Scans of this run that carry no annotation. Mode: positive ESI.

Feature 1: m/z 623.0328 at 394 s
| m/z | rel. int. |
|---|---|
| 287.9487 | 5 |
| 289.9430 | 6 |
| 329.9597 | 5 |
| 331.9550 | 12 |
| 351.9595 | 7 |
| 353.9539 | 4 |
| 373.9623 | 4 |
| 393.9716 | 20 |
| 413.9763 | 14 |
| 415.9745 | 11 |
| 455.9875 | 17 |
| 457.9843 | 6 |
| 475.9942 | 23 |
| 477.9882 | 39 |
| 540.0065 | 100 |
| 541.0099 | 10 |
| 558.0164 | 33 |
| 623.0322 | 91 |

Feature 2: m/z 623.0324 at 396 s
| m/z | rel. int. |
|---|---|
| 289.9432 | 7 |
| 290.9268 | 5 |
| 331.9537 | 11 |
| 351.9599 | 8 |
| 353.9560 | 5 |
| 373.9665 | 5 |
| 393.9697 | 22 |
| 395.9638 | 4 |
| 413.9757 | 15 |
| 415.9727 | 16 |
| 455.9875 | 22 |
| 457.9858 | 7 |
| 475.9930 | 21 |
| 477.9883 | 46 |
| 540.0061 | 100 |
| 541.0098 | 9 |
| 558.0176 | 34 |
| 623.0326 | 84 |

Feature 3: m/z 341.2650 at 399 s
| m/z | rel. int. |
|---|---|
| 96.0901 | 3 |
| 108.0938 | 3 |
| 123.1184 | 7 |
| 125.0093 | 5 |
| 133.0685 | 3 |
| 135.1198 | 4 |
| 142.0772 | 3 |
| 155.0454 | 3 |
| 169.0744 | 3 |
| 173.1363 | 3 |
| 187.1542 | 5 |
| 202.1098 | 3 |
| 255.2908 | 3 |
| 283.2624 | 100 |
| 284.2700 | 13 |
| 322.3447 | 3 |
| 339.3824 | 4 |
| 341.2668 | 86 |

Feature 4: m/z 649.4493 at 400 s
| m/z | rel. int. |
|---|---|
| 149.1026 | 1 |
| 172.0972 | 1 |
| 184.0756 | 1 |
| 189.1253 | 1 |
| 193.1159 | 1 |
| 251.1317 | 1 |
| 253.2034 | 1 |
| 291.1557 | 1 |
| 307.1515 | 1 |
| 335.2204 | 8 |
| 336.2258 | 1 |
| 337.2274 | 1 |
| 467.3065 | 1 |
| 633.4341 | 1 |
| 646.4390 | 1 |
| 647.3591 | 1 |
| 647.4395 | 8 |
| 649.4492 | 100 |

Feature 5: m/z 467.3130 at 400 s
| m/z | rel. int. |
|---|---|
| 95.0927 | 2 |
| 98.9878 | 3 |
| 112.0554 | 3 |
| 131.0867 | 3 |
| 133.0927 | 6 |
| 149.0936 | 2 |
| 152.1095 | 2 |
| 175.1205 | 3 |
| 175.1514 | 3 |
| 177.1199 | 4 |
| 195.1298 | 4 |
| 219.1216 | 2 |
| 239.1493 | 4 |
| 283.1732 | 4 |
| 289.1339 | 2 |
| 449.3125 | 2 |
| 465.2988 | 4 |
| 467.3135 | 100 |

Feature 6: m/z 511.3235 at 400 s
| m/z | rel. int. |
|---|---|
| 133.0930 | 17 |
| 169.0519 | 10 |
| 177.1141 | 12 |
| 239.1263 | 34 |
| 283.1808 | 8 |
| 327.2048 | 20 |
| 349.2312 | 29 |
| 350.2375 | 11 |
| 351.2121 | 100 |
| 352.2142 | 23 |
| 365.2277 | 26 |
| 377.2259 | 11 |
| 423.2347 | 9 |
| 477.3202 | 22 |
| 478.3065 | 10 |
| 508.5823 | 41 |
| 509.5846 | 24 |
| 511.3310 | 14 |

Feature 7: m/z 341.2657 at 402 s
| m/z | rel. int. |
|---|---|
| 97.1083 | 2 |
| 109.1083 | 3 |
| 123.1207 | 2 |
| 131.0538 | 3 |
| 151.1534 | 2 |
| 164.0524 | 2 |
| 173.0780 | 2 |
| 175.1528 | 2 |
| 180.1742 | 2 |
| 184.0736 | 2 |
| 193.1286 | 2 |
| 208.2168 | 2 |
| 216.0007 | 2 |
| 283.2635 | 21 |
| 284.2682 | 3 |
| 295.8125 | 1 |
| 339.1780 | 2 |
| 341.2650 | 100 |

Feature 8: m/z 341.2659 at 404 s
| m/z | rel. int. |
|---|---|
| 102.0951 | 6 |
| 136.0830 | 3 |
| 145.0475 | 2 |
| 145.1042 | 3 |
| 163.0425 | 2 |
| 164.0393 | 3 |
| 203.1682 | 3 |
| 282.3129 | 6 |
| 283.2650 | 16 |
| 284.2647 | 3 |
| 285.3337 | 2 |
| 297.2496 | 2 |
| 305.2773 | 3 |
| 315.1223 | 2 |
| 322.2755 | 3 |
| 322.3403 | 3 |
| 341.2667 | 100 |

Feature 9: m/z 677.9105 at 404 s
| m/z | rel. int. |
|---|---|
| 155.1194 | 10 |
| 184.0747 | 100 |
| 185.0784 | 9 |
| 195.1031 | 34 |
| 209.1120 | 11 |
| 210.1217 | 10 |
| 251.1237 | 18 |
| 252.1291 | 9 |
| 256.2273 | 66 |
| 257.2299 | 12 |
| 284.2225 | 26 |
| 285.2217 | 9 |
| 312.1577 | 21 |
| 335.2190 | 18 |
| 482.2812 | 15 |
| 558.2734 | 11 |
| 595.3655 | 10 |
| 647.3527 | 9 |

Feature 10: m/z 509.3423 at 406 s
| m/z | rel. int. |
|---|---|
| 133.0875 | 6 |
| 133.1031 | 5 |
| 135.1068 | 5 |
| 163.1119 | 5 |
| 177.1215 | 9 |
| 207.1010 | 100 |
| 208.1033 | 12 |
| 223.1320 | 5 |
| 239.1456 | 5 |
| 249.1543 | 5 |
| 256.3012 | 6 |
| 263.2391 | 5 |
| 319.2281 | 7 |
| 451.3218 | 5 |
| 467.3006 | 5 |
| 493.2828 | 9 |
| 507.3199 | 5 |
| 509.3419 | 8 |

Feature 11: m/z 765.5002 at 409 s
| m/z | rel. int. |
|---|---|
| 109.1079 | 3 |
| 120.9710 | 5 |
| 126.0562 | 3 |
| 184.0742 | 29 |
| 185.0741 | 3 |
| 186.0848 | 3 |
| 215.1459 | 3 |
| 270.3187 | 5 |
| 321.2422 | 12 |
| 339.2809 | 3 |
| 375.1699 | 3 |
| 461.2785 | 3 |
| 467.3111 | 8 |
| 604.5413 | 3 |
| 625.5313 | 6 |
| 627.5248 | 3 |
| 763.4661 | 4 |
| 765.4988 | 100 |

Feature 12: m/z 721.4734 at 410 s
| m/z | rel. int. |
|---|---|
| 95.0912 | 3 |
| 184.0748 | 43 |
| 185.0760 | 11 |
| 194.1414 | 2 |
| 195.9809 | 2 |
| 305.2050 | 2 |
| 308.2990 | 2 |
| 339.2899 | 2 |
| 343.2198 | 5 |
| 344.2211 | 2 |
| 421.2921 | 2 |
| 505.2754 | 2 |
| 577.5192 | 8 |
| 578.5164 | 5 |
| 593.3703 | 2 |
| 633.4017 | 2 |
| 719.4692 | 2 |
| 721.4714 | 100 |

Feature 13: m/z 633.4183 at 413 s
| m/z | rel. int. |
|---|---|
| 138.0573 | 1 |
| 149.0667 | 1 |
| 175.1025 | 1 |
| 195.0957 | 1 |
| 211.1461 | 3 |
| 217.0835 | 1 |
| 247.1299 | 1 |
| 255.2243 | 1 |
| 290.1772 | 1 |
| 301.2179 | 2 |
| 321.2387 | 7 |
| 322.2443 | 2 |
| 333.1936 | 1 |
| 333.2372 | 16 |
| 334.2412 | 3 |
| 587.4092 | 1 |
| 631.4457 | 1 |
| 633.4184 | 100 |

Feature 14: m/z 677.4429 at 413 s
| m/z | rel. int. |
|---|---|
| 173.1342 | 4 |
| 184.0736 | 100 |
| 195.1034 | 5 |
| 279.1210 | 4 |
| 319.1837 | 4 |
| 321.2378 | 6 |
| 333.2007 | 10 |
| 335.2224 | 8 |
| 371.2173 | 4 |
| 376.3214 | 5 |
| 419.2355 | 4 |
| 507.3266 | 7 |
| 519.3460 | 3 |
| 645.4228 | 4 |
| 675.3452 | 4 |
| 675.4006 | 5 |
| 675.4289 | 5 |
| 677.4387 | 42 |

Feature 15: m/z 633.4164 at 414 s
| m/z | rel. int. |
|---|---|
| 99.0850 | 4 |
| 102.1204 | 5 |
| 111.0879 | 5 |
| 149.1381 | 7 |
| 151.1527 | 7 |
| 157.1077 | 7 |
| 187.1121 | 8 |
| 193.1198 | 5 |
| 251.1808 | 9 |
| 275.2018 | 5 |
| 284.3336 | 12 |
| 291.1953 | 5 |
| 299.2083 | 5 |
| 323.1820 | 5 |
| 376.3156 | 6 |
| 475.3026 | 15 |
| 631.4301 | 11 |
| 633.4147 | 100 |

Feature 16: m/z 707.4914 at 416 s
| m/z | rel. int. |
|---|---|
| 149.0976 | 1 |
| 184.0346 | 1 |
| 184.0761 | 20 |
| 185.0756 | 2 |
| 187.1118 | 1 |
| 203.1286 | 1 |
| 231.0865 | 1 |
| 233.1598 | 1 |
| 235.1317 | 1 |
| 265.1046 | 1 |
| 284.3271 | 2 |
| 302.0796 | 1 |
| 363.2890 | 1 |
| 365.2709 | 1 |
| 381.2652 | 1 |
| 704.4822 | 1 |
| 705.4413 | 2 |
| 707.4936 | 100 |

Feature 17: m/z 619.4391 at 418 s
| m/z | rel. int. |
|---|---|
| 289.9439 | 2 |
| 291.9429 | 1 |
| 331.9546 | 3 |
| 333.9486 | 1 |
| 349.9681 | 1 |
| 351.9581 | 3 |
| 393.9721 | 7 |
| 395.9678 | 2 |
| 413.9769 | 5 |
| 415.9730 | 5 |
| 455.9869 | 5 |
| 457.9850 | 3 |
| 475.9937 | 8 |
| 477.9899 | 12 |
| 540.0067 | 37 |
| 541.0056 | 2 |
| 558.0163 | 12 |
| 619.4388 | 100 |

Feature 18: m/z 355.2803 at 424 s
| m/z | rel. int. |
|---|---|
| 98.1026 | 1 |
| 98.9812 | 1 |
| 100.1192 | 2 |
| 111.0837 | 1 |
| 118.0795 | 1 |
| 122.0996 | 2 |
| 123.1167 | 2 |
| 173.1389 | 1 |
| 184.0748 | 8 |
| 203.1839 | 1 |
| 206.1887 | 3 |
| 234.2203 | 4 |
| 273.1682 | 1 |
| 296.3310 | 24 |
| 297.3377 | 9 |
| 338.3771 | 27 |
| 339.3809 | 5 |
| 355.2816 | 100 |

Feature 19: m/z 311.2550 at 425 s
| m/z | rel. int. |
|---|---|
| 105.0774 | 5 |
| 107.0862 | 9 |
| 114.1022 | 6 |
| 121.0695 | 5 |
| 129.0534 | 5 |
| 132.0919 | 4 |
| 134.1079 | 9 |
| 141.1342 | 5 |
| 145.0526 | 6 |
| 149.1358 | 5 |
| 151.1147 | 13 |
| 185.1340 | 5 |
| 186.0949 | 5 |
| 232.1134 | 4 |
| 251.1229 | 5 |
| 295.2339 | 6 |
| 309.2263 | 5 |
| 311.2561 | 100 |

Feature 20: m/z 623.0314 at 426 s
| m/z | rel. int. |
|---|---|
| 289.9424 | 8 |
| 329.9565 | 6 |
| 331.9532 | 12 |
| 333.9492 | 5 |
| 351.9595 | 10 |
| 352.9415 | 5 |
| 353.9568 | 5 |
| 393.9695 | 24 |
| 395.9663 | 6 |
| 413.9737 | 18 |
| 415.9710 | 15 |
| 455.9862 | 20 |
| 475.9922 | 22 |
| 477.9883 | 36 |
| 540.0056 | 99 |
| 541.0077 | 12 |
| 558.0166 | 35 |
| 623.0324 | 100 |

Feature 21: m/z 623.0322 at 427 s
| m/z | rel. int. |
|---|---|
| 287.9482 | 7 |
| 289.9414 | 6 |
| 290.9321 | 4 |
| 331.9527 | 11 |
| 351.9590 | 7 |
| 353.9561 | 5 |
| 393.9708 | 19 |
| 413.9759 | 11 |
| 415.9717 | 12 |
| 455.9862 | 19 |
| 457.9789 | 6 |
| 475.9932 | 20 |
| 477.9894 | 39 |
| 478.9910 | 4 |
| 540.0048 | 94 |
| 541.0084 | 11 |
| 558.0165 | 27 |
| 623.0323 | 100 |

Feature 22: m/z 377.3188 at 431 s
| m/z | rel. int. |
|---|---|
| 107.0899 | 5 |
| 121.1048 | 4 |
| 142.0814 | 8 |
| 143.0886 | 4 |
| 149.1357 | 9 |
| 155.0868 | 3 |
| 157.1037 | 100 |
| 158.1084 | 12 |
| 159.1197 | 49 |
| 160.1216 | 3 |
| 171.1184 | 14 |
| 197.1317 | 9 |
| 225.1653 | 3 |
| 237.1632 | 4 |
| 251.1779 | 5 |
| 252.1852 | 4 |
| 253.1992 | 7 |
| 377.3192 | 49 |

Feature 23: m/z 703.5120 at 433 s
| m/z | rel. int. |
|---|---|
| 135.0810 | 7 |
| 175.1099 | 4 |
| 184.0749 | 94 |
| 185.0807 | 3 |
| 194.1288 | 3 |
| 223.1329 | 15 |
| 234.1597 | 40 |
| 235.1299 | 34 |
| 235.1633 | 10 |
| 236.1342 | 5 |
| 247.1662 | 6 |
| 263.1642 | 3 |
| 275.1618 | 100 |
| 276.1651 | 16 |
| 345.2393 | 12 |
| 346.2444 | 10 |
| 363.2494 | 58 |
| 364.2537 | 12 |

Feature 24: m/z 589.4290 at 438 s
| m/z | rel. int. |
|---|---|
| 137.0979 | 1 |
| 157.1021 | 1 |
| 159.1219 | 1 |
| 187.1495 | 1 |
| 241.1935 | 1 |
| 260.2410 | 1 |
| 277.2181 | 2 |
| 279.2307 | 1 |
| 393.2094 | 1 |
| 393.3466 | 1 |
| 411.3629 | 22 |
| 412.3663 | 4 |
| 429.3705 | 1 |
| 589.4288 | 100 |

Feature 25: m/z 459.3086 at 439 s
| m/z | rel. int. |
|---|---|
| 133.1072 | 15 |
| 145.1059 | 17 |
| 147.1217 | 16 |
| 149.0977 | 16 |
| 149.1352 | 100 |
| 150.1359 | 16 |
| 157.1033 | 14 |
| 173.0975 | 29 |
| 189.0923 | 14 |
| 191.1079 | 49 |
| 203.1442 | 13 |
| 219.2099 | 44 |
| 227.1418 | 14 |
| 231.1359 | 14 |
| 245.1558 | 34 |
| 315.2336 | 97 |
| 316.2367 | 23 |
| 457.3456 | 28 |

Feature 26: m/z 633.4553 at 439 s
| m/z | rel. int. |
|---|---|
| 135.0874 | 3 |
| 135.1187 | 3 |
| 177.1273 | 3 |
| 181.1229 | 3 |
| 221.1161 | 10 |
| 306.2508 | 2 |
| 317.2099 | 4 |
| 335.2180 | 8 |
| 337.2297 | 3 |
| 351.2499 | 3 |
| 353.2309 | 6 |
| 353.2636 | 3 |
| 613.4326 | 3 |
| 613.4716 | 4 |
| 614.4408 | 3 |
| 630.4286 | 3 |
| 631.4474 | 16 |
| 633.4552 | 100 |

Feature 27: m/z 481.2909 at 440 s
| m/z | rel. int. |
|---|---|
| 123.1192 | 1 |
| 133.0913 | 4 |
| 149.1429 | 2 |
| 165.0922 | 8 |
| 175.1250 | 1 |
| 181.0878 | 3 |
| 185.1321 | 2 |
| 187.1322 | 2 |
| 237.1093 | 7 |
| 349.2001 | 12 |
| 350.1989 | 5 |
| 355.2217 | 77 |
| 356.2245 | 16 |
| 357.2304 | 2 |
| 373.2365 | 5 |
| 396.2473 | 2 |
| 433.2867 | 1 |
| 481.2904 | 100 |

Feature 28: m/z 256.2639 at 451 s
| m/z | rel. int. |
|---|---|
| 102.0955 | 5 |
| 105.0384 | 4 |
| 149.1002 | 3 |
| 186.1959 | 4 |
| 196.2039 | 4 |
| 199.0955 | 4 |
| 254.1530 | 4 |
| 256.2626 | 100 |

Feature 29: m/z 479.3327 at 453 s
| m/z | rel. int. |
|---|---|
| 138.0607 | 7 |
| 153.0536 | 8 |
| 167.0996 | 4 |
| 169.0482 | 10 |
| 183.1007 | 5 |
| 239.1249 | 61 |
| 240.1259 | 8 |
| 253.1420 | 12 |
| 277.1499 | 3 |
| 281.1695 | 9 |
| 339.2114 | 6 |
| 351.2118 | 100 |
| 352.2193 | 12 |
| 391.2430 | 50 |
| 392.2506 | 10 |
| 406.2612 | 4 |
| 461.3166 | 6 |
| 479.3340 | 7 |

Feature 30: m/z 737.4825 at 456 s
| m/z | rel. int. |
|---|---|
| 184.0735 | 20 |
| 207.0978 | 21 |
| 211.0571 | 28 |
| 263.1292 | 32 |
| 335.1475 | 26 |
| 407.2394 | 20 |
| 423.2339 | 29 |
| 435.2389 | 26 |
| 447.2328 | 100 |
| 448.2467 | 28 |
| 461.2525 | 33 |
| 519.2480 | 21 |
| 573.3364 | 45 |
| 574.3447 | 21 |
| 577.3646 | 63 |
| 578.3761 | 22 |
| 607.3444 | 44 |
| 737.4935 | 65 |

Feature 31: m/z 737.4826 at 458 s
| m/z | rel. int. |
|---|---|
| 184.0742 | 34 |
| 211.0609 | 24 |
| 253.1024 | 20 |
| 263.1221 | 24 |
| 335.1451 | 44 |
| 405.2255 | 23 |
| 407.2368 | 21 |
| 421.2515 | 24 |
| 423.2365 | 26 |
| 435.2357 | 24 |
| 437.2439 | 24 |
| 447.2350 | 100 |
| 461.2520 | 49 |
| 573.3337 | 31 |
| 577.3681 | 48 |
| 578.3763 | 22 |
| 607.3447 | 32 |
| 735.5200 | 29 |

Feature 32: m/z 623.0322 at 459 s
| m/z | rel. int. |
|---|---|
| 289.9419 | 9 |
| 331.9541 | 11 |
| 351.9607 | 9 |
| 373.9628 | 7 |
| 393.9691 | 28 |
| 395.9647 | 6 |
| 413.9726 | 13 |
| 415.9704 | 15 |
| 455.9855 | 18 |
| 457.9826 | 6 |
| 475.9905 | 25 |
| 477.9889 | 37 |
| 478.9879 | 5 |
| 540.0067 | 100 |
| 541.0120 | 10 |
| 558.0151 | 37 |
| 559.0209 | 5 |
| 623.0320 | 95 |

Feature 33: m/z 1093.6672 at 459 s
| m/z | rel. int. |
|---|---|
| 333.2043 | 8 |
| 389.2253 | 6 |
| 391.1759 | 7 |
| 461.2499 | 7 |
| 573.3344 | 8 |
| 587.3323 | 6 |
| 603.3474 | 8 |
| 613.3357 | 8 |
| 731.4590 | 7 |
| 787.4654 | 7 |
| 899.5612 | 7 |
| 933.5634 | 25 |
| 934.5581 | 12 |
| 947.5874 | 7 |
| 948.5751 | 6 |
| 1005.5865 | 7 |
| 1006.5848 | 8 |
| 1093.6714 | 100 |

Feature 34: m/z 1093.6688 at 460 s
| m/z | rel. int. |
|---|---|
| 184.0739 | 4 |
| 333.2015 | 7 |
| 459.2361 | 4 |
| 585.3410 | 4 |
| 657.3589 | 4 |
| 739.4341 | 4 |
| 771.4736 | 5 |
| 773.4445 | 4 |
| 845.4699 | 5 |
| 931.5841 | 6 |
| 933.5551 | 17 |
| 934.5607 | 14 |
| 947.5615 | 5 |
| 948.5757 | 5 |
| 1005.5804 | 8 |
| 1006.5751 | 5 |
| 1059.6615 | 5 |
| 1093.6677 | 100 |

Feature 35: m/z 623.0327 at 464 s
| m/z | rel. int. |
|---|---|
| 289.9443 | 7 |
| 290.9252 | 5 |
| 291.9373 | 7 |
| 329.9606 | 5 |
| 331.9518 | 12 |
| 351.9588 | 9 |
| 393.9695 | 25 |
| 395.9666 | 5 |
| 413.9756 | 15 |
| 415.9717 | 15 |
| 455.9844 | 18 |
| 475.9931 | 19 |
| 477.9886 | 40 |
| 478.9860 | 5 |
| 540.0054 | 100 |
| 541.0068 | 14 |
| 558.0154 | 35 |
| 623.0320 | 99 |

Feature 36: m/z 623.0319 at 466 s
| m/z | rel. int. |
|---|---|
| 289.9430 | 7 |
| 290.9287 | 4 |
| 329.9584 | 5 |
| 331.9536 | 14 |
| 351.9584 | 10 |
| 393.9713 | 24 |
| 395.9663 | 5 |
| 413.9764 | 14 |
| 415.9735 | 16 |
| 455.9877 | 21 |
| 457.9838 | 6 |
| 475.9932 | 16 |
| 477.9902 | 40 |
| 540.0058 | 100 |
| 541.0084 | 11 |
| 558.0173 | 35 |
| 559.0162 | 6 |
| 623.0330 | 89 |

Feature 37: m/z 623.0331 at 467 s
| m/z | rel. int. |
|---|---|
| 269.9344 | 5 |
| 287.9464 | 5 |
| 289.9450 | 6 |
| 331.9542 | 11 |
| 351.9615 | 8 |
| 353.9517 | 5 |
| 393.9688 | 21 |
| 413.9734 | 13 |
| 415.9724 | 13 |
| 455.9868 | 17 |
| 457.9851 | 7 |
| 475.9931 | 23 |
| 477.9894 | 39 |
| 478.9854 | 5 |
| 540.0053 | 100 |
| 541.0087 | 12 |
| 558.0162 | 31 |
| 623.0323 | 89 |

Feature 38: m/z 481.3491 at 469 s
| m/z | rel. int. |
|---|---|
| 140.0484 | 3 |
| 153.0553 | 2 |
| 167.1056 | 9 |
| 169.0516 | 9 |
| 226.1166 | 3 |
| 239.1255 | 43 |
| 240.1271 | 3 |
| 253.1413 | 6 |
| 267.1554 | 5 |
| 281.1707 | 9 |
| 293.1383 | 2 |
| 309.2043 | 4 |
| 339.2110 | 3 |
| 351.2126 | 100 |
| 352.2149 | 20 |
| 463.3407 | 7 |
| 479.3530 | 4 |
| 481.3433 | 6 |

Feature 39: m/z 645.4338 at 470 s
| m/z | rel. int. |
|---|---|
| 107.0899 | 8 |
| 195.0995 | 9 |
| 207.0999 | 100 |
| 208.1055 | 15 |
| 221.1174 | 24 |
| 247.1313 | 7 |
| 251.1261 | 11 |
| 277.1038 | 15 |
| 279.1226 | 7 |
| 305.1360 | 8 |
| 317.2074 | 17 |
| 333.2043 | 39 |
| 335.2119 | 9 |
| 349.1985 | 10 |
| 367.2094 | 36 |
| 368.2135 | 10 |
| 515.3009 | 6 |
| 645.4348 | 9 |

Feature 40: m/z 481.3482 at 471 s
| m/z | rel. int. |
|---|---|
| 97.0343 | 1 |
| 149.0655 | 1 |
| 169.0517 | 2 |
| 191.1084 | 1 |
| 239.1264 | 11 |
| 240.1315 | 1 |
| 256.2948 | 1 |
| 267.1515 | 2 |
| 281.1715 | 2 |
| 293.1312 | 1 |
| 323.2146 | 2 |
| 339.2151 | 2 |
| 351.2131 | 100 |
| 352.2169 | 25 |
| 353.2154 | 2 |
| 355.3474 | 1 |
| 463.3308 | 3 |
| 481.3498 | 4 |

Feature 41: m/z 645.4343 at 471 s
| m/z | rel. int. |
|---|---|
| 205.1213 | 9 |
| 207.1006 | 100 |
| 208.1030 | 8 |
| 221.1153 | 24 |
| 233.1150 | 11 |
| 251.1191 | 6 |
| 277.1063 | 17 |
| 279.1207 | 15 |
| 317.2052 | 22 |
| 319.2261 | 10 |
| 333.2028 | 28 |
| 334.2085 | 8 |
| 351.2122 | 8 |
| 367.2057 | 25 |
| 368.2063 | 6 |
| 489.3206 | 6 |
| 517.3074 | 7 |
| 643.4525 | 9 |

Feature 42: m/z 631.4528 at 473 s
| m/z | rel. int. |
|---|---|
| 175.1085 | 21 |
| 207.0996 | 75 |
| 208.1091 | 23 |
| 245.0607 | 23 |
| 247.1326 | 36 |
| 317.2080 | 100 |
| 318.2176 | 30 |
| 319.2245 | 78 |
| 320.2257 | 24 |
| 335.2178 | 98 |
| 336.2326 | 20 |
| 351.2149 | 49 |
| 503.3330 | 98 |
| 504.3305 | 37 |
| 541.3557 | 21 |
| 543.3602 | 44 |
| 629.4404 | 41 |
| 631.4562 | 76 |

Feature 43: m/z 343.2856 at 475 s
| m/z | rel. int. |
|---|---|
| 95.0908 | 3 |
| 122.0989 | 2 |
| 125.0018 | 6 |
| 149.1304 | 2 |
| 180.1764 | 2 |
| 184.0748 | 100 |
| 185.0802 | 4 |
| 192.1779 | 2 |
| 193.1978 | 2 |
| 206.1898 | 9 |
| 207.1957 | 6 |
| 208.2081 | 38 |
| 209.2118 | 7 |
| 312.3311 | 4 |
| 340.3833 | 3 |
| 341.2206 | 3 |
| 341.2622 | 35 |
| 341.3965 | 11 |

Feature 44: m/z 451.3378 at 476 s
| m/z | rel. int. |
|---|---|
| 95.0926 | 1 |
| 97.1081 | 2 |
| 101.0651 | 1 |
| 121.1028 | 3 |
| 125.1016 | 2 |
| 135.1175 | 2 |
| 140.0785 | 1 |
| 163.0428 | 1 |
| 187.1113 | 2 |
| 195.0972 | 2 |
| 240.1537 | 1 |
| 243.1596 | 1 |
| 284.3275 | 2 |
| 297.1885 | 1 |
| 300.3288 | 3 |
| 434.4717 | 1 |
| 449.3137 | 2 |
| 451.3370 | 100 |

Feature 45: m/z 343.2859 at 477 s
| m/z | rel. int. |
|---|---|
| 108.0918 | 5 |
| 125.0043 | 4 |
| 135.1196 | 3 |
| 139.1156 | 3 |
| 166.0551 | 3 |
| 184.0747 | 100 |
| 205.0830 | 3 |
| 206.1899 | 13 |
| 207.1987 | 3 |
| 208.2056 | 57 |
| 209.2147 | 13 |
| 312.3230 | 4 |
| 313.2965 | 3 |
| 340.3942 | 6 |
| 341.1968 | 3 |
| 341.2658 | 57 |
| 341.3653 | 3 |
| 341.3955 | 15 |

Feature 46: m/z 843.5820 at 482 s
| m/z | rel. int. |
|---|---|
| 184.0730 | 9 |
| 329.1621 | 9 |
| 383.2722 | 7 |
| 571.3754 | 9 |
| 672.4722 | 9 |
| 681.4921 | 39 |
| 682.4947 | 19 |
| 683.4702 | 100 |
| 684.4750 | 35 |
| 685.4741 | 10 |
| 697.4854 | 52 |
| 698.4902 | 17 |
| 755.4971 | 18 |
| 756.5043 | 9 |
| 794.5983 | 8 |
| 809.5760 | 66 |
| 810.5822 | 34 |
| 843.5800 | 95 |

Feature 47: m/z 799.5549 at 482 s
| m/z | rel. int. |
|---|---|
| 184.0741 | 71 |
| 345.1511 | 28 |
| 367.2784 | 11 |
| 527.3539 | 16 |
| 627.4426 | 13 |
| 637.4631 | 40 |
| 638.4664 | 15 |
| 639.4451 | 88 |
| 640.4469 | 36 |
| 653.4547 | 37 |
| 654.4582 | 14 |
| 711.4653 | 25 |
| 712.4828 | 10 |
| 749.5491 | 16 |
| 765.5477 | 79 |
| 766.5517 | 33 |
| 767.5499 | 10 |
| 799.5573 | 100 |

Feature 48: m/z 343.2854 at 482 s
| m/z | rel. int. |
|---|---|
| 98.9875 | 5 |
| 99.0157 | 3 |
| 124.1273 | 2 |
| 125.0057 | 6 |
| 184.0309 | 2 |
| 184.0749 | 100 |
| 185.0798 | 8 |
| 186.0818 | 2 |
| 206.1945 | 7 |
| 207.1952 | 5 |
| 208.2084 | 51 |
| 209.2083 | 6 |
| 312.3260 | 2 |
| 324.3637 | 2 |
| 340.3885 | 3 |
| 341.2677 | 35 |
| 341.3581 | 2 |
| 341.3958 | 7 |

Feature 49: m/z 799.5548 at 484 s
| m/z | rel. int. |
|---|---|
| 184.0745 | 62 |
| 345.1509 | 7 |
| 455.3327 | 5 |
| 527.3529 | 12 |
| 637.4655 | 39 |
| 638.4665 | 15 |
| 639.4432 | 100 |
| 640.4462 | 33 |
| 641.4586 | 5 |
| 653.4592 | 42 |
| 654.4615 | 19 |
| 711.4662 | 16 |
| 712.4733 | 7 |
| 749.5552 | 9 |
| 765.5515 | 61 |
| 766.5508 | 26 |
| 767.5569 | 7 |
| 799.5533 | 63 |

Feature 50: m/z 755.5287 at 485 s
| m/z | rel. int. |
|---|---|
| 125.0037 | 2 |
| 184.0749 | 100 |
| 185.0777 | 6 |
| 301.1255 | 4 |
| 411.3063 | 1 |
| 483.3271 | 3 |
| 593.4387 | 6 |
| 594.4420 | 2 |
| 595.4189 | 16 |
| 596.4210 | 7 |
| 609.4344 | 7 |
| 610.4351 | 3 |
| 667.4413 | 4 |
| 705.5339 | 2 |
| 721.5224 | 16 |
| 722.5239 | 6 |
| 723.5281 | 1 |
| 755.5273 | 12 |

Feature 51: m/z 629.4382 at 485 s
| m/z | rel. int. |
|---|---|
| 195.1014 | 22 |
| 207.0997 | 31 |
| 247.1329 | 78 |
| 261.1429 | 28 |
| 263.1229 | 21 |
| 305.1349 | 25 |
| 317.2077 | 90 |
| 318.2096 | 28 |
| 319.2209 | 25 |
| 333.2017 | 31 |
| 335.2190 | 59 |
| 336.2208 | 17 |
| 337.2364 | 18 |
| 389.2303 | 28 |
| 501.3181 | 31 |
| 503.3311 | 32 |
| 541.3494 | 100 |
| 542.3552 | 28 |

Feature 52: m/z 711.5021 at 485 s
| m/z | rel. int. |
|---|---|
| 184.0718 | 12 |
| 257.0997 | 36 |
| 323.2516 | 10 |
| 340.3207 | 15 |
| 367.2822 | 19 |
| 439.3028 | 32 |
| 509.3813 | 10 |
| 539.3888 | 12 |
| 551.3874 | 49 |
| 552.3976 | 15 |
| 565.3990 | 13 |
| 577.4038 | 15 |
| 623.4133 | 55 |
| 624.4125 | 19 |
| 661.5011 | 20 |
| 677.4969 | 100 |
| 678.4997 | 38 |
| 711.5005 | 52 |

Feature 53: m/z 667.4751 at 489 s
| m/z | rel. int. |
|---|---|
| 213.0741 | 24 |
| 323.2528 | 6 |
| 395.2753 | 30 |
| 396.2791 | 6 |
| 465.3533 | 6 |
| 495.3654 | 8 |
| 505.3857 | 38 |
| 506.3897 | 10 |
| 507.3643 | 100 |
| 508.3682 | 29 |
| 521.3811 | 44 |
| 522.3831 | 14 |
| 533.3791 | 6 |
| 579.3864 | 14 |
| 617.4748 | 9 |
| 633.4694 | 61 |
| 634.4719 | 23 |
| 667.4761 | 45 |

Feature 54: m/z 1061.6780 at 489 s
| m/z | rel. int. |
|---|---|
| 333.2011 | 12 |
| 531.3246 | 9 |
| 629.3651 | 8 |
| 643.3790 | 8 |
| 731.4688 | 8 |
| 741.4539 | 9 |
| 755.4686 | 10 |
| 771.4656 | 8 |
| 795.4740 | 10 |
| 813.4831 | 13 |
| 843.5598 | 11 |
| 867.5591 | 11 |
| 901.5652 | 13 |
| 955.5774 | 9 |
| 973.5901 | 61 |
| 974.5901 | 33 |
| 975.5918 | 10 |
| 1061.6803 | 100 |

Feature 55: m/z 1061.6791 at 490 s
| m/z | rel. int. |
|---|---|
| 333.2042 | 11 |
| 587.3553 | 8 |
| 589.3375 | 8 |
| 629.3616 | 15 |
| 741.4542 | 11 |
| 755.4733 | 15 |
| 813.4771 | 20 |
| 814.4805 | 13 |
| 827.4923 | 9 |
| 883.5693 | 9 |
| 901.5715 | 17 |
| 902.5754 | 9 |
| 915.5812 | 8 |
| 955.5705 | 8 |
| 973.5903 | 71 |
| 974.5917 | 45 |
| 975.5897 | 12 |
| 1061.6802 | 100 |

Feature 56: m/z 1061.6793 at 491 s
| m/z | rel. int. |
|---|---|
| 333.2029 | 11 |
| 571.3571 | 11 |
| 587.3558 | 12 |
| 589.3300 | 14 |
| 603.3493 | 15 |
| 629.3708 | 11 |
| 715.4420 | 13 |
| 733.4542 | 14 |
| 741.4601 | 18 |
| 755.4717 | 17 |
| 813.4819 | 17 |
| 843.5584 | 10 |
| 867.5635 | 10 |
| 901.5695 | 22 |
| 902.5707 | 12 |
| 973.5927 | 42 |
| 974.5913 | 25 |
| 1061.6794 | 100 |

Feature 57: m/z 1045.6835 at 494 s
| m/z | rel. int. |
|---|---|
| 335.2164 | 12 |
| 587.3606 | 11 |
| 589.3362 | 16 |
| 603.3490 | 11 |
| 629.3624 | 11 |
| 643.3779 | 11 |
| 715.4507 | 14 |
| 717.4516 | 12 |
| 739.4731 | 12 |
| 741.4585 | 11 |
| 755.4650 | 13 |
| 797.4888 | 11 |
| 885.5756 | 23 |
| 886.5808 | 12 |
| 957.5914 | 44 |
| 958.5943 | 21 |
| 1043.6658 | 11 |
| 1045.6786 | 100 |

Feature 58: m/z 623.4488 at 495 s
| m/z | rel. int. |
|---|---|
| 351.2496 | 16 |
| 393.9695 | 10 |
| 415.9724 | 7 |
| 455.9866 | 8 |
| 461.3581 | 27 |
| 462.3639 | 8 |
| 463.3379 | 100 |
| 464.3419 | 27 |
| 475.9931 | 10 |
| 477.3542 | 27 |
| 477.9859 | 17 |
| 478.3581 | 10 |
| 535.3597 | 9 |
| 540.0054 | 42 |
| 558.0155 | 14 |
| 589.4429 | 26 |
| 590.4480 | 10 |
| 623.4477 | 14 |

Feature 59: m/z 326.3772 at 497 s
| m/z | rel. int. |
|---|---|
| 128.1162 | 3 |
| 149.0603 | 2 |
| 156.1404 | 2 |
| 173.9861 | 2 |
| 189.1623 | 2 |
| 194.0431 | 3 |
| 230.2267 | 2 |
| 233.1454 | 2 |
| 246.2327 | 2 |
| 256.2600 | 2 |
| 279.0842 | 3 |
| 284.3297 | 14 |
| 285.3361 | 2 |
| 324.3657 | 3 |
| 326.3769 | 100 |

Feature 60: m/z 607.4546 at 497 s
| m/z | rel. int. |
|---|---|
| 169.0488 | 4 |
| 293.1360 | 7 |
| 317.2094 | 5 |
| 351.2510 | 32 |
| 352.2531 | 7 |
| 393.2973 | 6 |
| 447.3464 | 7 |
| 461.3598 | 13 |
| 462.3603 | 3 |
| 463.3381 | 100 |
| 464.3428 | 25 |
| 465.3472 | 4 |
| 477.3537 | 12 |
| 478.3587 | 8 |
| 547.2742 | 3 |
| 589.4448 | 8 |
| 605.4310 | 5 |
| 607.4534 | 23 |

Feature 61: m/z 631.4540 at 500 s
| m/z | rel. int. |
|---|---|
| 207.1001 | 51 |
| 233.1163 | 45 |
| 234.1205 | 9 |
| 261.1460 | 8 |
| 291.1189 | 27 |
| 317.2072 | 84 |
| 318.2099 | 20 |
| 319.1499 | 21 |
| 319.2248 | 16 |
| 333.2063 | 11 |
| 337.2331 | 12 |
| 375.2127 | 22 |
| 389.2279 | 12 |
| 403.2473 | 8 |
| 501.3183 | 100 |
| 502.3224 | 31 |
| 613.4392 | 14 |
| 631.4566 | 24 |

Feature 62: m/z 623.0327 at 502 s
| m/z | rel. int. |
|---|---|
| 289.9420 | 6 |
| 290.9290 | 5 |
| 291.9391 | 6 |
| 331.9532 | 12 |
| 351.9598 | 9 |
| 393.9688 | 22 |
| 413.9734 | 15 |
| 415.9747 | 11 |
| 455.9860 | 23 |
| 457.9814 | 6 |
| 475.9937 | 24 |
| 477.9887 | 41 |
| 478.9962 | 5 |
| 540.0062 | 99 |
| 541.0120 | 11 |
| 558.0149 | 34 |
| 620.7054 | 10 |
| 623.0318 | 100 |

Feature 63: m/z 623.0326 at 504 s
| m/z | rel. int. |
|---|---|
| 287.9475 | 6 |
| 291.9374 | 6 |
| 331.9536 | 13 |
| 351.9604 | 8 |
| 393.9694 | 18 |
| 413.9741 | 11 |
| 415.9716 | 18 |
| 455.9871 | 23 |
| 457.9818 | 7 |
| 475.9928 | 22 |
| 477.9884 | 38 |
| 478.9845 | 5 |
| 540.0068 | 100 |
| 541.0115 | 13 |
| 558.0154 | 38 |
| 559.0224 | 6 |
| 620.7084 | 12 |
| 623.0302 | 95 |

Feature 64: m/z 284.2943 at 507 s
| m/z | rel. int. |
|---|---|
| 96.0861 | 1 |
| 97.1061 | 2 |
| 98.1016 | 6 |
| 124.0944 | 1 |
| 140.1474 | 1 |
| 147.1252 | 1 |
| 199.0965 | 1 |
| 210.2251 | 1 |
| 214.2206 | 2 |
| 224.2372 | 2 |
| 238.2570 | 2 |
| 252.2715 | 1 |
| 266.2535 | 1 |
| 266.2837 | 19 |
| 267.2856 | 4 |
| 268.2892 | 1 |
| 282.2806 | 1 |
| 284.2936 | 100 |

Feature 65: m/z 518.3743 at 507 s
| m/z | rel. int. |
|---|---|
| 229.1000 | 1 |
| 249.0692 | 7 |
| 305.1299 | 33 |
| 306.1327 | 5 |
| 361.1920 | 100 |
| 362.1946 | 18 |
| 363.1998 | 3 |
| 417.2546 | 37 |
| 418.2585 | 12 |
| 419.2620 | 1 |
| 473.3167 | 8 |
| 474.3190 | 3 |
| 518.3759 | 2 |

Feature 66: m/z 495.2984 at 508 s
| m/z | rel. int. |
|---|---|
| 107.0784 | 1 |
| 150.1397 | 1 |
| 173.1164 | 1 |
| 173.1409 | 1 |
| 183.1741 | 1 |
| 212.2424 | 1 |
| 239.2346 | 1 |
| 242.2775 | 1 |
| 243.2813 | 1 |
| 256.3067 | 1 |
| 270.3139 | 1 |
| 284.3346 | 1 |
| 453.1028 | 1 |
| 455.3108 | 1 |
| 477.5260 | 1 |
| 481.3809 | 1 |
| 492.5425 | 2 |
| 495.2974 | 100 |

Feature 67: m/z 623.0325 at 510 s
| m/z | rel. int. |
|---|---|
| 287.9472 | 6 |
| 289.9417 | 6 |
| 331.9530 | 14 |
| 351.9605 | 9 |
| 353.9556 | 7 |
| 393.9682 | 21 |
| 413.9739 | 14 |
| 415.9717 | 14 |
| 455.9856 | 19 |
| 457.9841 | 7 |
| 463.3375 | 9 |
| 475.9934 | 19 |
| 477.9901 | 38 |
| 540.0058 | 98 |
| 541.0106 | 9 |
| 558.0164 | 30 |
| 620.7017 | 12 |
| 623.0319 | 100 |

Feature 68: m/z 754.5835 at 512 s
| m/z | rel. int. |
|---|---|
| 119.0909 | 12 |
| 133.1050 | 14 |
| 145.1042 | 27 |
| 159.1199 | 16 |
| 184.0750 | 100 |
| 245.2255 | 22 |
| 257.2267 | 50 |
| 258.2277 | 13 |
| 274.2523 | 70 |
| 275.2384 | 51 |
| 276.2404 | 11 |
| 292.2620 | 18 |
| 300.2901 | 15 |
| 553.4053 | 18 |
| 556.5074 | 18 |
| 574.5189 | 15 |
| 583.4176 | 33 |
| 584.4197 | 19 |

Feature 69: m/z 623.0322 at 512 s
| m/z | rel. int. |
|---|---|
| 289.9428 | 7 |
| 331.9551 | 11 |
| 351.9581 | 9 |
| 353.9561 | 6 |
| 393.9701 | 24 |
| 413.9779 | 16 |
| 415.9722 | 15 |
| 455.9887 | 18 |
| 463.3398 | 20 |
| 464.3419 | 8 |
| 475.9931 | 22 |
| 477.3530 | 6 |
| 477.9912 | 37 |
| 540.0051 | 100 |
| 541.0081 | 10 |
| 558.0173 | 34 |
| 620.7073 | 10 |
| 623.0314 | 97 |

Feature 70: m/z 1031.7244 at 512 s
| m/z | rel. int. |
|---|---|
| 214.1187 | 8 |
| 243.1240 | 8 |
| 271.1550 | 10 |
| 287.1463 | 12 |
| 417.2063 | 10 |
| 499.3619 | 10 |
| 543.3900 | 8 |
| 587.4119 | 8 |
| 719.4908 | 11 |
| 791.5131 | 11 |
| 903.6060 | 10 |
| 943.6320 | 25 |
| 944.6395 | 13 |
| 1013.7153 | 7 |
| 1014.7183 | 7 |
| 1028.6633 | 7 |
| 1029.6852 | 15 |
| 1031.7236 | 100 |

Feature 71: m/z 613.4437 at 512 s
| m/z | rel. int. |
|---|---|
| 124.0914 | 13 |
| 125.0901 | 6 |
| 206.1249 | 10 |
| 207.1006 | 100 |
| 208.0999 | 8 |
| 209.1098 | 5 |
| 247.1317 | 20 |
| 301.2167 | 10 |
| 317.2129 | 9 |
| 319.2256 | 14 |
| 320.2322 | 4 |
| 331.1838 | 11 |
| 333.2033 | 7 |
| 335.2194 | 22 |
| 610.6582 | 6 |
| 610.7017 | 6 |
| 611.4849 | 26 |
| 613.4525 | 8 |

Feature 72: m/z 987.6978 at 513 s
| m/z | rel. int. |
|---|---|
| 214.1189 | 6 |
| 271.1522 | 7 |
| 273.1292 | 7 |
| 287.1443 | 7 |
| 455.3340 | 6 |
| 499.3615 | 9 |
| 543.3844 | 7 |
| 587.4097 | 5 |
| 675.4690 | 7 |
| 747.4837 | 10 |
| 775.5145 | 8 |
| 858.6038 | 8 |
| 899.6096 | 60 |
| 900.6087 | 31 |
| 901.6179 | 9 |
| 969.6888 | 9 |
| 970.6947 | 7 |
| 987.6983 | 100 |

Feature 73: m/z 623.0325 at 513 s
| m/z | rel. int. |
|---|---|
| 125.9964 | 5 |
| 289.9414 | 7 |
| 331.9526 | 12 |
| 351.9596 | 9 |
| 393.9695 | 24 |
| 413.9758 | 15 |
| 415.9718 | 11 |
| 451.3371 | 12 |
| 455.9864 | 20 |
| 457.9857 | 7 |
| 463.3371 | 12 |
| 475.9923 | 23 |
| 477.9872 | 38 |
| 540.0060 | 99 |
| 541.0096 | 9 |
| 558.0165 | 34 |
| 620.7059 | 9 |
| 623.0309 | 100 |

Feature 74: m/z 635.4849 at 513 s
| m/z | rel. int. |
|---|---|
| 145.0301 | 3 |
| 177.0576 | 7 |
| 205.1951 | 1 |
| 227.1623 | 4 |
| 296.2969 | 1 |
| 337.2673 | 1 |
| 339.2456 | 2 |
| 341.2713 | 1 |
| 467.2931 | 1 |
| 495.3600 | 2 |
| 503.3364 | 2 |
| 509.3786 | 1 |
| 521.3794 | 3 |
| 535.4052 | 2 |
| 632.4639 | 2 |
| 632.6980 | 1 |
| 633.4691 | 4 |
| 635.4847 | 100 |

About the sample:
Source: Trachymyrmex septentrionalis
Instrument: impact
Study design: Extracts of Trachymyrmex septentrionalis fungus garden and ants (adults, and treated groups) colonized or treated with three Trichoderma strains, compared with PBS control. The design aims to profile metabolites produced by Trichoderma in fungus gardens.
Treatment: Trichoderma sp. JKS1884
Extract: dichloromethane-methanol 2:1
Study: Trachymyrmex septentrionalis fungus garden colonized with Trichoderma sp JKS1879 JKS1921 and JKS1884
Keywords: Fungus garden, Trichoderma
MassIVE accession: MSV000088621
